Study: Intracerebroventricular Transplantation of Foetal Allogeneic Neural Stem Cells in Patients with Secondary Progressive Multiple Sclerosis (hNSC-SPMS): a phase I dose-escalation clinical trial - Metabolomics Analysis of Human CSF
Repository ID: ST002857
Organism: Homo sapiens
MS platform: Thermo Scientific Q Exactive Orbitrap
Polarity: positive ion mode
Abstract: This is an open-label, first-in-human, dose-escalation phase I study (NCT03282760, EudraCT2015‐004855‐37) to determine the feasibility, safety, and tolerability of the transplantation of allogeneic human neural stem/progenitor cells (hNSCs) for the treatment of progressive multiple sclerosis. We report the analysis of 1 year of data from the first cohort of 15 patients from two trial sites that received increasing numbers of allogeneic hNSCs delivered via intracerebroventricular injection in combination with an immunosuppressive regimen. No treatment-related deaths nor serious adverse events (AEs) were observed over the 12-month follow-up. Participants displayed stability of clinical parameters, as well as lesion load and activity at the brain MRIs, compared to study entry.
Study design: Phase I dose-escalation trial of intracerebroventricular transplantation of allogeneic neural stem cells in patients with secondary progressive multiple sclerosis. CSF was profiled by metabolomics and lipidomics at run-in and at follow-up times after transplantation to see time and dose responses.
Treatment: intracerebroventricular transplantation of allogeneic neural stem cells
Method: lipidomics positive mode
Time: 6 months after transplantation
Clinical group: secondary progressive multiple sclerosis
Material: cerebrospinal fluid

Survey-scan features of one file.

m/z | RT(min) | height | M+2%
164.0293 | 0.20 | 2.2e5 | -
205.0569 | 0.20 | 1.9e5 | -
504.7437 | 0.22 | 2.2e5 | -
500.7495 | 0.22 | 2.2e5 | -
420.7436 | 0.22 | 2.1e5 | -
306.9064 | 0.22 | 2.1e5 | -
562.7020 | 0.22 | 1.8e5 | -
306.8234 | 0.22 | 1.8e5 | -
554.8878 | 0.22 | 1.8e5 | -
525.8809 | 0.24 | 2.0e5 | -
862.7587 | 0.24 | 1.8e5 | -
318.9886 | 0.26 | 1.6e5 | -
924.7112 | 0.28 | 2.1e5 | -
532.8405 | 0.28 | 2.0e5 | -
214.8361 | 0.28 | 2.0e5 | -
294.8421 | 0.28 | 2.0e5 | -
165.0135 | 0.28 | 1.9e5 | -
340.9705 | 0.28 | 1.6e5 | -
288.9802 | 0.30 | 2.2e5 | -
438.7978 | 0.30 | 2.1e5 | -
296.8392 | 0.30 | 2.0e5 | -
378.8419 | 0.30 | 1.9e5 | -
516.8071 | 0.30 | 1.9e5 | -
498.9262 | 0.30 | 1.9e5 | -
480.6996 | 0.30 | 1.9e5 | -
588.8274 | 0.30 | 1.9e5 | -
376.8449 | 0.30 | 1.8e5 | -
886.8032 | 0.30 | 1.8e5 | -
620.6606 | 0.30 | 1.5e5 | -
946.7592 | 0.32 | 2.2e5 | -
582.7517 | 0.32 | 2.2e5 | -
528.7882 | 0.32 | 2.1e5 | -
668.7494 | 0.32 | 2.1e5 | -
970.8030 | 0.32 | 1.8e5 | -
470.8295 | 0.34 | 1.9e5 | -
634.9185 | 0.34 | 1.9e5 | -
213.0220 | 0.34 | 1.9e5 | -
510.9453 | 0.34 | 1.7e5 | -
413.0049 | 0.34 | 1.6e5 | -
426.9305 | 0.36 | 2.1e5 | -
646.8961 | 0.36 | 2.1e5 | -
552.8327 | 0.36 | 1.8e5 | -
322.9702 | 0.36 | 1.7e5 | -
506.8542 | 0.36 | 1.4e5 | -
634.1501 | 0.38 | 2.0e5 | -
698.9948 | 0.38 | 1.9e5 | -
418.9884 | 0.38 | 1.9e5 | -
184.9772 | 0.38 | 1.9e5 | -
530.8729 | 0.38 | 1.9e5 | -
887.0451 | 0.38 | 1.6e5 | -
218.9173 | 0.38 | 1.5e5 | -
300.9463 | 0.38 | 1.1e5 | -
366.8661 | 0.40 | 2.1e5 | -
448.8673 | 0.40 | 2.0e5 | -
205.0923 | 0.40 | 1.7e5 | -
341.0334 | 0.42 | 2.2e5 | -
441.2242 | 0.42 | 2.0e5 | -
399.1773 | 0.42 | 2.0e5 | -
352.9680 | 0.42 | 1.7e5 | -
236.9979 | 0.42 | 1.5e5 | -
413.2657 | 0.42 | 1.5e5 | -
386.9654 | 0.42 | 1.2e5 | -
468.9686 | 0.42 | 8.7e4 | -
415.0517 | 0.44 | 1.8e5 | -
423.2135 | 0.44 | 1.6e5 | -
286.9962 | 0.44 | 1.5e5 | -
304.9621 | 0.44 | 1.4e5 | -
397.1408 | 0.44 | 8.9e4 | -
306.9592 | 0.44 | 8.1e4 | -
649.1231 | 0.47 | 1.3e5 | -
680.9792 | 0.47 | 6.8e4 | -
352.9387 | 0.47 | 4.8e4 | -
519.1963 | 0.49 | 1.4e5 | -
550.2519 | 0.49 | 1.2e5 | -
297.0063 | 0.49 | 8.9e4 | -
397.2007 | 0.49 | 8.0e4 | -
427.0674 | 0.49 | 6.9e4 | -
288.0299 | 0.49 | 6.7e4 | -
903.0259 | 0.49 | 5.2e4 | -
507.0943 | 0.49 | 4.9e4 | -
460.2687 | 0.51 | 1.8e5 | -
502.3159 | 0.51 | 1.6e5 | -
321.0853 | 0.51 | 7.1e4 | -
413.0897 | 0.51 | 5.8e4 | -
762.9819 | 0.51 | 5.6e4 | -
740.0236 | 0.51 | 5.6e4 | -
330.9567 | 0.51 | 5.5e4 | -
299.1033 | 0.51 | 4.8e4 | -
331.9544 | 0.51 | 4.2e4 | -
273.1671 | 0.51 | 3.6e4 | -
248.0045 | 0.53 | 1.7e5 | -
754.9978 | 0.53 | 6.6e4 | -
632.9754 | 0.53 | 3.2e4 | -
821.0236 | 0.55 | 9.1e4 | -
353.0696 | 0.55 | 6.0e4 | -
147.1127 | 0.55 | 4.2e4 | -
275.0243 | 0.55 | 3.8e4 | -
540.1466 | 0.55 | 2.7e4 | -
332.0069 | 0.55 | 2.2e4 | -
844.9844 | 0.57 | 3.9e4 | -
